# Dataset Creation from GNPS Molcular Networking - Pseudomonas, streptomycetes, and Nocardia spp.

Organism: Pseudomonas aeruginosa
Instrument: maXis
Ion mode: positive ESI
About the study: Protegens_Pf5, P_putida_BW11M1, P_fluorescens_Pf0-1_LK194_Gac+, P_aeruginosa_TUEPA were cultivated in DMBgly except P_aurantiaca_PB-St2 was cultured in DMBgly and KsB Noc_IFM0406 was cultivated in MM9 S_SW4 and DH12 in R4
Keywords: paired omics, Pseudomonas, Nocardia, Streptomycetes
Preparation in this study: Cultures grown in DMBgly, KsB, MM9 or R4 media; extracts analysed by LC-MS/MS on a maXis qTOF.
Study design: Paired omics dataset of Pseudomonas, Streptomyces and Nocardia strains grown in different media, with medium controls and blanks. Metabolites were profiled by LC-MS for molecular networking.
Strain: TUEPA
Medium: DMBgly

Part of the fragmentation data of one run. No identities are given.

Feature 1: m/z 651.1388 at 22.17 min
m/z (Th)   int
146.027    53
172.043    14
307.054    19
309.070    25
349.064    17
350.068    18
379.057    100
380.060    22
381.073    25
482.118    13

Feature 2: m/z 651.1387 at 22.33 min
m/z (Th)   int
146.027    57
172.043    13
260.019    13
307.054    57
309.069    25
325.064    52
379.057    100
380.060    27
381.072    20
411.080    17

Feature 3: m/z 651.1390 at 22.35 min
m/z (Th)   int
146.027    62
172.043    16
307.054    31
309.070    22
325.065    18
379.057    100
380.061    24
381.072    22
411.080    18
482.117    15

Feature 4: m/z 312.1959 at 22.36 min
m/z (Th)   int
183.067    5
184.076    100
185.083    53
186.087    10
188.071    7
190.033    8
196.076    11
198.091    21
199.099    6
312.197    55

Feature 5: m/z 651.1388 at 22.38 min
m/z (Th)   int
146.027    70
172.043    17
260.020    11
307.054    24
309.070    23
379.057    100
380.061    24
381.072    22
411.080    16
482.118    15

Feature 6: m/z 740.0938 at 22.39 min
m/z (Th)   int
275.031    100
276.034    16
277.027    8
288.039    11
289.045    4
349.065    6
466.071    5
522.045    5

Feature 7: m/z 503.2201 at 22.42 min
m/z (Th)   int
230.027    100
231.030    13
232.024    4
319.091    7
384.163    85
385.166    22
386.164    5

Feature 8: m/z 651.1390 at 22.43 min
m/z (Th)   int
146.027    70
172.043    18
260.020    12
307.054    21
309.069    24
379.057    100
380.061    25
381.072    21
411.081    17
482.118    15

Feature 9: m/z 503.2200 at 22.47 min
m/z (Th)   int
230.027    100
231.031    14
232.024    5
296.332    5
319.090    24
320.093    6
384.163    91
385.167    22
386.166    5

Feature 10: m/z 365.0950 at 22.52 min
m/z (Th)   int
170.060    52
171.063    7
178.032    100
179.036    12
180.028    4
188.071    64
189.074    9

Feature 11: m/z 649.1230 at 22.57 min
m/z (Th)   int
146.027    90
147.030    6
190.032    7
220.067    7
307.054    70
308.057    14
315.062    7
325.065    100
326.068    21
379.057    18

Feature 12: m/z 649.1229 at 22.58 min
m/z (Th)   int
146.027    100
147.030    7
190.032    8
220.067    7
307.054    69
308.057    14
315.063    6
325.065    100
326.068    19
379.057    17

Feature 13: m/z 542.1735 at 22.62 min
m/z (Th)   int
190.032    100
191.035    12
214.086    5
216.102    10
283.091    6
309.070    41
310.073    8
327.080    42
328.083    8
405.127    8

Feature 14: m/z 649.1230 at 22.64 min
m/z (Th)   int
146.027    100
147.030    7
190.032    7
220.067    6
307.054    60
308.057    12
315.062    6
325.065    89
326.068    18
379.057    18

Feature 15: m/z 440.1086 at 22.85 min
m/z (Th)   int
100.022    14
175.087    74
176.090    9
186.055    13
187.087    11
190.032    100
191.036    12
220.043    10
221.075    50
222.078    6

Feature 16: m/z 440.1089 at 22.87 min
m/z (Th)   int
100.022    14
175.087    78
176.090    9
186.055    12
187.087    11
190.032    100
191.036    13
220.043    10
221.075    50
222.078    7

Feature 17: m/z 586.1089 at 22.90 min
m/z (Th)   int
208.043    7
348.057    10
349.064    100
350.069    29
351.068    6
374.072    7
379.075    17
402.067    5
403.074    5
586.110    6

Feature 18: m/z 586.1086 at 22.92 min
m/z (Th)   int
208.043    7
348.057    10
349.064    100
350.069    29
351.068    6
374.072    6
379.075    17
402.067    5
403.074    5
586.110    5

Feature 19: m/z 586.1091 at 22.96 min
m/z (Th)   int
208.043    7
348.057    10
349.064    100
350.069    30
351.068    6
374.073    6
379.075    17
402.067    5
403.074    5
586.110    6

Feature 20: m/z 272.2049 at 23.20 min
m/z (Th)   int
159.068    5
160.074    1
172.076    3
173.082    1
184.076    2
185.083    2
186.091    1
270.185    10
272.201    100

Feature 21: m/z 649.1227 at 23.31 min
m/z (Th)   int
146.027    33
190.032    5
220.067    10
307.054    80
308.057    16
325.065    100
326.068    20
327.064    6
379.057    10

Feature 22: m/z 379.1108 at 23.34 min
m/z (Th)   int
178.032    62
179.035    7
184.076    100
185.079    14
202.087    55
203.090    8

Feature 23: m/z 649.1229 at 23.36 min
m/z (Th)   int
146.027    18
220.067    11
307.054    85
308.057    17
309.052    4
325.065    100
326.068    20
327.063    6

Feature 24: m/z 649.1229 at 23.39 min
m/z (Th)   int
146.027    19
220.067    12
307.054    83
308.057    16
325.065    100
326.068    21
327.064    6

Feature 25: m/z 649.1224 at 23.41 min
m/z (Th)   int
146.027    21
220.067    11
307.054    80
308.057    16
309.052    4
325.065    100
326.068    21
327.064    6

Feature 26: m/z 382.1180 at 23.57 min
m/z (Th)   int
189.048    16
235.036    8
235.087    6
364.108    100
365.112    26
366.116    4
382.119    6

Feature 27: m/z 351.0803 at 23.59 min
m/z (Th)   int
156.045    25
174.055    24
178.032    100
179.036    12
180.028    5
349.065    10

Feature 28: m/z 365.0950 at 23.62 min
m/z (Th)   int
120.045    5
170.060    47
171.064    4
178.032    100
179.035    11
180.029    5
188.071    71
189.075    11
190.033    13
338.342    4

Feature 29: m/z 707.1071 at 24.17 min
m/z (Th)   int
234.004    21
261.999    5
309.069    23
326.072    10
349.064    9
382.044    10
451.023    7
570.062    100
571.065    34
572.060    16

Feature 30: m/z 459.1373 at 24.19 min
m/z (Th)   int
190.032    14
243.986    37
245.074    32
246.002    77
267.057    53
269.072    19
303.061    16
347.050    100
348.053    23
349.062    14

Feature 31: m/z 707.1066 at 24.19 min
m/z (Th)   int
234.004    20
309.070    24
326.072    11
349.064    8
382.045    12
423.030    6
451.024    6
570.061    100
571.065    35
572.060    18

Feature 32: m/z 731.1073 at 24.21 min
m/z (Th)   int
349.065    100
350.068    23
351.063    5
383.052    18

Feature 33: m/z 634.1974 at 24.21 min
m/z (Th)   int
286.181    35
349.026    73
367.037    100
368.040    17
447.187    23
517.174    20
529.197    21
530.204    23
533.151    35
634.199    59

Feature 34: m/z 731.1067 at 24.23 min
m/z (Th)   int
349.064    100
350.068    22
351.064    5
383.052    18
384.055    4

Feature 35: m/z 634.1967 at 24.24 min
m/z (Th)   int
286.180    39
349.026    84
367.036    100
368.040    19
447.186    23
517.174    25
529.198    21
530.205    22
533.151    40
634.200    62

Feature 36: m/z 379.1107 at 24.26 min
m/z (Th)   int
178.032    64
179.036    7
184.076    100
185.079    14
190.032    58
202.087    56
203.090    10
230.027    8
236.020    55
361.101    8

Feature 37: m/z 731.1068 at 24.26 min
m/z (Th)   int
349.064    100
350.068    22
351.064    5
383.052    18
384.055    4

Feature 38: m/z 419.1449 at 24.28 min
m/z (Th)   int
95.085     33
190.034    24
214.087    40
289.010    93
290.013    13
307.020    21
307.054    100
308.057    18
325.066    20
333.990    14

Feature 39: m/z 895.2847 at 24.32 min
m/z (Th)   int
347.050    50
348.053    9
349.047    5
459.139    100
460.142    24
461.137    10

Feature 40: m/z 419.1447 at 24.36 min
m/z (Th)   int
95.085     39
120.044    15
190.032    24
214.086    51
289.010    100
290.012    15
307.022    18
307.054    72
325.069    14
333.989    18

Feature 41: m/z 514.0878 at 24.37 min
m/z (Th)   int
190.032    62
248.021    51
289.047    36
307.053    39
319.054    52
337.065    37
353.096    82
367.057    47
377.041    100
496.078    37

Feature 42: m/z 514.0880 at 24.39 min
m/z (Th)   int
190.033    42
258.004    23
319.053    50
331.054    24
337.064    45
353.096    33
367.058    41
377.042    100
378.045    26
496.080    28

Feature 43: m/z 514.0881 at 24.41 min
m/z (Th)   int
178.033    32
258.004    27
319.054    56
331.055    28
337.065    50
367.057    39
377.042    100
378.045    20
496.079    33
514.088    22

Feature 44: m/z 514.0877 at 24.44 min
m/z (Th)   int
178.032    37
258.005    29
319.054    72
331.054    29
337.065    56
367.057    31
377.042    100
378.045    17
496.079    43
514.089    23

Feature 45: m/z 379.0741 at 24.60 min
m/z (Th)   int
120.044    7
190.032    96
191.040    17
218.028    7
222.022    8
230.027    34
232.043    10
236.020    100
264.015    10
320.062    23

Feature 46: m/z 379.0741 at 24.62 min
m/z (Th)   int
120.045    10
190.032    100
191.040    22
204.012    9
222.022    15
230.027    34
232.043    10
236.020    98
264.015    10
320.062    36

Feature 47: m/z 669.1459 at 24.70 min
m/z (Th)   int
190.033    41
206.027    71
208.043    16
224.038    20
307.054    100
308.057    20
309.069    22
325.065    89
326.069    21
327.080    49

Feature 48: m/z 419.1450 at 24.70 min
m/z (Th)   int
95.086     13
190.033    33
202.087    13
214.086    100
228.102    23
240.107    19
289.010    73
307.020    17
307.054    42
333.990    14

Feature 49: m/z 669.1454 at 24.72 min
m/z (Th)   int
190.032    43
206.027    71
208.043    16
224.038    19
307.054    100
308.057    19
309.069    23
325.064    87
326.069    21
327.080    49

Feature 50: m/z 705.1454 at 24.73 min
m/z (Th)   int
320.062    28
321.065    6
327.080    5
348.057    43
349.061    12
379.075    100
380.078    25
381.076    7

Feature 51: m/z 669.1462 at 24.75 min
m/z (Th)   int
190.033    42
206.027    68
208.043    16
224.038    19
307.054    100
308.057    20
309.069    22
325.065    88
326.069    20
327.080    49

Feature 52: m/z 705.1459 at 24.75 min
m/z (Th)   int
320.062    30
321.065    6
327.080    5
348.057    45
349.061    12
379.075    100
380.078    26
381.076    7

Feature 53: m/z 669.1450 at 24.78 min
m/z (Th)   int
190.033    38
206.027    58
208.043    16
224.038    16
307.054    100
308.057    19
309.069    21
325.065    89
326.069    22
327.080    46

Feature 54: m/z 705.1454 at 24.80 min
m/z (Th)   int
190.032    4
320.062    31
321.065    6
327.080    6
348.057    47
349.061    12
379.075    100
380.078    26
381.076    7

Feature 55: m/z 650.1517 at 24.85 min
m/z (Th)   int
307.054    14
325.064    17
366.074    68
367.076    16
477.084    35
495.095    100
496.098    36
497.093    12
513.106    73
514.109    23

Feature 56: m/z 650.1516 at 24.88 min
m/z (Th)   int
307.054    12
325.065    17
366.074    65
367.076    16
477.085    36
495.095    100
496.098    33
497.095    12
513.106    76
514.109    25

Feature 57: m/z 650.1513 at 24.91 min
m/z (Th)   int
307.054    14
325.065    15
366.073    66
367.057    23
367.075    16
477.084    34
495.095    100
496.098    35
513.105    76
514.108    26

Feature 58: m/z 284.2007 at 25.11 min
m/z (Th)   int
159.068    1
172.077    1
175.063    1
184.076    6
185.083    8
186.056    2
186.090    3
188.071    1
198.092    1
284.201    100

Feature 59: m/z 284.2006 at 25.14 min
m/z (Th)   int
159.068    1
172.076    1
184.076    7
185.083    8
186.055    2
186.090    3
188.071    1
190.033    1
198.092    1
284.201    100

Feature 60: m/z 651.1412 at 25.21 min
m/z (Th)   int
307.054    12
325.064    12
365.041    24
367.057    34
378.091    14
496.079    100
497.082    37
498.078    13
514.089    66
515.092    22

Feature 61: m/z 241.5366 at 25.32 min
m/z (Th)   int
175.087    30
178.032    21
179.039    5
187.087    6
190.032    38
191.037    5
230.028    9
234.005    100
235.009    16
236.000    9

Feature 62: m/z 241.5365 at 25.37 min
m/z (Th)   int
175.087    36
178.032    24
179.039    6
187.087    6
190.032    40
191.037    6
230.027    10
234.005    100
235.009    17
236.001    9

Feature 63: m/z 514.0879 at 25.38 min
m/z (Th)   int
216.047    20
222.021    20
303.026    44
319.055    29
360.083    21
365.042    34
377.041    38
496.079    100
497.082    30
514.087    31

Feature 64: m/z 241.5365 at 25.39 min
m/z (Th)   int
175.087    35
178.032    25
179.039    6
187.087    6
190.032    40
191.037    6
230.027    10
234.005    100
235.009    15
236.001    9

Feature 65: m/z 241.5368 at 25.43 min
m/z (Th)   int
175.087    34
178.033    23
187.087    8
190.033    43
221.075    6
230.027    10
233.021    8
234.005    100
235.009    16
236.001    10

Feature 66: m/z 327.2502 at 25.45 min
m/z (Th)   int
120.045    100
121.048    8
137.006    26
138.055    8
189.025    14
190.032    26
246.005    10
258.005    7
307.054    22
327.251    30

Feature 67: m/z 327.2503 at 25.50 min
m/z (Th)   int
120.045    100
121.048    8
137.006    24
189.025    12
190.032    42
246.005    14
258.005    10
307.054    29
308.059    10
327.251    66

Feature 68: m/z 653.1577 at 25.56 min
m/z (Th)   int
260.021    17
353.042    100
354.045    22
367.057    21
379.058    74
380.061    18
496.080    72
497.083    30
514.090    44
515.093    18

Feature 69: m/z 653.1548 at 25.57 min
m/z (Th)   int
260.020    16
353.042    100
354.045    23
367.057    12
379.057    74
380.061    18
496.079    45
497.082    18
514.090    25
515.093    11

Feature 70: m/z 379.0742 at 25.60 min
m/z (Th)   int
190.033    14
201.025    7
229.019    11
230.027    11
287.082    8
320.062    100
321.065    21
347.049    6
348.057    26
349.063    13

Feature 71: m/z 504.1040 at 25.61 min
m/z (Th)   int
190.033    19
367.057    100
368.060    23
369.055    10

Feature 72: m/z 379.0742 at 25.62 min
m/z (Th)   int
229.020    12
230.027    11
244.079    11
287.082    8
320.062    100
321.065    24
347.049    7
348.057    28
349.063    15
350.070    6

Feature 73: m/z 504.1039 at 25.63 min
m/z (Th)   int
190.032    19
367.057    100
368.060    23
369.055    10

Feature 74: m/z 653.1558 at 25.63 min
m/z (Th)   int
260.020    16
353.042    100
354.045    21
355.039    9
379.057    72
380.060    17
381.055    7
496.079    22
497.082    9
514.090    13

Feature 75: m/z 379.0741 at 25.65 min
m/z (Th)   int
229.020    10
230.027    10
244.079    47
245.083    6
287.082    8
320.062    100
321.065    24
347.049    6
348.057    28
349.063    13

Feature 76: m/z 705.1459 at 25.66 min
m/z (Th)   int
320.062    23
321.065    5
327.080    4
348.057    38
349.061    11
379.075    100
380.078    25
381.075    7

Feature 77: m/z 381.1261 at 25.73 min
m/z (Th)   int
91.054     6
125.042    12
244.079    100
245.083    17
320.062    6

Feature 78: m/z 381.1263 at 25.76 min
m/z (Th)   int
91.054     5
125.042    11
244.079    100
245.083    16
246.076    4

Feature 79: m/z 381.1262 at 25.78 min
m/z (Th)   int
91.054     5
125.042    11
244.079    100
245.083    16
246.076    4

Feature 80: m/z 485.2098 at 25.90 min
m/z (Th)   int
230.027    100
231.031    15
232.024    5
384.163    84
385.167    23
386.164    6

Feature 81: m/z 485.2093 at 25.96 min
m/z (Th)   int
230.027    100
231.030    14
232.024    5
384.163    83
385.167    23
386.165    6

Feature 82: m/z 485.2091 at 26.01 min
m/z (Th)   int
230.027    100
231.030    14
232.023    5
384.163    86
385.166    23
386.164    6

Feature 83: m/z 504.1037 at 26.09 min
m/z (Th)   int
190.032    18
367.057    100
368.060    23
369.054    9

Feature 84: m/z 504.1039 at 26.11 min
m/z (Th)   int
190.033    18
367.058    100
368.061    23
369.054    11

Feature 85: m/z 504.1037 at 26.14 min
m/z (Th)   int
190.032    19
367.057    100
368.060    22
369.054    10

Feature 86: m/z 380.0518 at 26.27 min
m/z (Th)   int
233.021    100
234.005    28
234.023    14
235.016    9
262.000    8

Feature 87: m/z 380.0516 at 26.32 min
m/z (Th)   int
233.020    100
234.004    11
234.023    14
235.016    9

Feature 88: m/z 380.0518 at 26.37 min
m/z (Th)   int
233.020    100
234.005    16
234.023    13
235.016    8
262.000    4

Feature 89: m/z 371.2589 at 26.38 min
m/z (Th)   int
190.033    14
202.063    32
203.071    100
204.075    7
205.068    5
296.333    6
371.260    30

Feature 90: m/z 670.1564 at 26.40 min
m/z (Th)   int
344.085    17
349.065    22
370.101    97
371.103    22
514.090    33
517.134    63
518.135    18
521.110    34
533.111    44
670.158    100

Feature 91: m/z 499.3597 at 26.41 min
m/z (Th)   int
190.032    2
226.217    7
227.220    2
254.248    7
255.251    2
275.030    3
285.168    4
307.055    1
335.150    8
499.361    100

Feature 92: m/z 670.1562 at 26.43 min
m/z (Th)   int
332.085    20
349.065    27
370.102    100
371.105    19
514.090    31
517.134    63
518.137    26
521.111    36
533.110    43
670.158    100

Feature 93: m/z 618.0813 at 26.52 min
m/z (Th)   int
137.006    30
234.005    7
235.012    12
238.054    14
262.000    4
381.037    81
382.044    100
383.047    25
384.041    10

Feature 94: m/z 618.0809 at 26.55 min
m/z (Th)   int
137.006    37
230.027    4
234.004    6
235.012    12
238.054    14
261.999    4
381.037    81
382.044    100
383.047    24
384.042    10

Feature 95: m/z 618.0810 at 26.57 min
m/z (Th)   int
137.006    43
234.005    8
235.012    13
238.054    14
261.999    6
381.036    82
382.044    100
383.047    24
384.041    10

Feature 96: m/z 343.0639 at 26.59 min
m/z (Th)   int
120.045    32
137.005    19
178.033    53
190.032    39
206.028    11
222.004    11
234.003    10
298.181    16
333.108    12
341.267    100

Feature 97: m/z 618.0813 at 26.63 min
m/z (Th)   int
137.006    42
222.005    12
234.005    17
235.012    14
238.053    14
261.999    24
381.037    82
382.044    100
383.047    24
384.041    10

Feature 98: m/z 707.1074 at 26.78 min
m/z (Th)   int
307.054    24
325.065    39
417.037    26
423.030    22
431.089    14
451.024    30
522.113    16
570.062    100
571.065    36
572.060    17

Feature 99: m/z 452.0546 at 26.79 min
m/z (Th)   int
178.032    36
179.039    10
190.033    8
274.023    100
275.030    31
287.031    10
298.023    13
333.019    8
417.061    24
450.041    29

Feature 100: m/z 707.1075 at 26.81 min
m/z (Th)   int
307.054    10
325.065    15
417.037    24
423.029    22
451.024    28
522.112    20
570.062    100
571.065    36
572.061    18
671.089    15

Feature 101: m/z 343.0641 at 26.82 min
m/z (Th)   int
120.044    8
137.005    5
178.032    11
190.033    8
341.268    100

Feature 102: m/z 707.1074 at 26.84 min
m/z (Th)   int
417.037    24
418.042    10
419.051    8
423.030    21
451.025    29
522.113    18
570.062    100
571.065    34
572.061    17
671.089    14

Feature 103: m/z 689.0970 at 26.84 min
m/z (Th)   int
190.033    46
309.070    30
337.065    71
365.059    34
377.096    49
417.073    78
536.112    36
547.473    43
554.121    100
555.126    30

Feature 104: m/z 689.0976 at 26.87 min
m/z (Th)   int
190.033    41
337.065    66
365.059    35
377.096    43
381.036    31
417.073    57
536.109    40
547.473    53
554.121    100
555.124    31

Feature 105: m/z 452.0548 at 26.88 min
m/z (Th)   int
178.032    39
179.040    16
274.023    100
275.029    32
276.020    9
287.031    11
298.023    8
333.019    9
417.061    16
450.041    20

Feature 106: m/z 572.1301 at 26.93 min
m/z (Th)   int
333.070    25
335.086    28
351.081    45
363.081    41
379.058    17
403.058    100
404.061    28
522.096    27
540.105    62
541.109    21

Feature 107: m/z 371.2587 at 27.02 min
m/z (Th)   int
166.078    11
181.102    6
202.064    7
203.072    100
204.075    8
243.058    14
256.125    8
261.068    25
279.079    10
369.126    95

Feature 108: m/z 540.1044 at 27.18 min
m/z (Th)   int
190.033    15
309.070    28
335.085    16
363.081    38
391.058    14
403.057    100
404.060    26
421.068    15
522.095    36
540.106    34

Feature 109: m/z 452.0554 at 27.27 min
m/z (Th)   int
178.033    29
179.039    12
261.016    5
274.023    100
275.029    26
276.020    9
277.977    6
287.031    9
333.019    9

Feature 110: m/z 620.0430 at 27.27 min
m/z (Th)   int
222.005    42
223.007    5
234.005    37
235.008    6
262.000    100
263.003    16
263.996    8
279.026    37
381.037    6
455.002    5

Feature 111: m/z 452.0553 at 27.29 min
m/z (Th)   int
178.033    29
179.040    11
261.016    5
274.023    100
275.029    28
276.020    9
277.977    5
287.031    10
333.019    9
452.056    4

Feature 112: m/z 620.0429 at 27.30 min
m/z (Th)   int
222.005    41
234.005    38
235.007    5
262.000    100
263.003    14
263.996    8
279.026    37
280.029    6
381.037    7
500.024    5

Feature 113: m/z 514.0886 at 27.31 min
m/z (Th)   int
307.054    4
349.066    8
361.065    44
362.072    44
363.076    8
395.052    100
396.055    23
397.051    9
514.090    21

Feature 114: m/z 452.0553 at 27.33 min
m/z (Th)   int
178.032    29
179.039    11
261.016    5
274.023    100
275.029    28
276.019    9
277.977    6
287.032    10
333.019    8
452.057    4

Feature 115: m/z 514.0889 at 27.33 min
m/z (Th)   int
349.065    8
361.065    44
362.072    44
363.076    10
395.053    100
396.056    24
397.050    10
514.090    22

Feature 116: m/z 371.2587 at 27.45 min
m/z (Th)   int
202.064    27
203.072    100
204.075    9
205.068    4
371.260    37

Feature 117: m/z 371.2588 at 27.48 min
m/z (Th)   int
202.064    27
203.072    100
204.075    9
205.068    4
371.260    38

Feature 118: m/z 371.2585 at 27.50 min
m/z (Th)   int
202.064    27
203.072    100
204.075    10
205.068    4
371.260    37
